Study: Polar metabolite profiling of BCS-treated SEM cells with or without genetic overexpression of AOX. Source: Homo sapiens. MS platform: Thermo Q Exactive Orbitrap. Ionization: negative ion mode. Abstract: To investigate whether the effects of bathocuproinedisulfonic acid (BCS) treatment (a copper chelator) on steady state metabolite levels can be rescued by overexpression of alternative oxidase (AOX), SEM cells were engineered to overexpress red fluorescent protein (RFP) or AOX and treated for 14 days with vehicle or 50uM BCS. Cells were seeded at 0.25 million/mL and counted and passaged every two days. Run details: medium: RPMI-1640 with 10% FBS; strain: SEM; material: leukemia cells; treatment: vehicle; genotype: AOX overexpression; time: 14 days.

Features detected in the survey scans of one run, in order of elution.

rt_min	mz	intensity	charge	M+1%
7.68	390.982	1.2e5	-	-
7.68	141.092	7.1e4	-	-
7.68	152.981	6.5e4	-	-
7.68	129.024	5.6e4	-	-
7.68	407.047	5.6e4	-	-
7.70	112.988	5.6e5	-	-
7.70	323.062	2.7e5	-	-
7.70	162.041	1.8e5	-	-
7.70	185.112	1.0e5	-	-
7.70	153.019	7.7e4	-	-
7.70	257.030	5.8e4	-	-
7.70	281.015	5.2e4	-	-
7.73	166.054	3.8e5	-	-
7.73	161.046	7.0e4	-	-
7.73	332.063	5.5e4	-	-
7.73	129.014	5.3e4	-	-
7.75	138.986	8.0e5	-	-
7.75	145.014	6.7e5	-	-
7.75	229.986	4.4e5	-	-
7.75	274.000	2.7e5	-	-
7.75	260.993	2.7e5	1	10
7.75	586.993	2.7e5	-	-
7.75	350.975	2.2e5	-	-
7.75	93.034	2.2e5	-	-
7.75	422.004	1.5e5	-	-
7.75	193.072	1.4e5	-	-
7.75	276.987	1.4e5	-	-
7.75	275.979	1.3e5	-	-
7.75	163.061	1.3e5	-	-
7.75	243.051	1.3e5	-	-
7.75	273.976	1.0e5	-	-
7.75	321.985	9.5e4	-	-
7.75	113.061	7.5e4	-	-
7.75	261.980	7.5e4	-	-
7.75	118.014	7.3e4	-	-
7.75	321.001	6.9e4	-	-
7.75	277.995	6.9e4	-	-
7.75	168.984	6.8e4	-	-
7.75	221.030	6.3e4	-	-
7.75	159.103	6.0e4	-	-
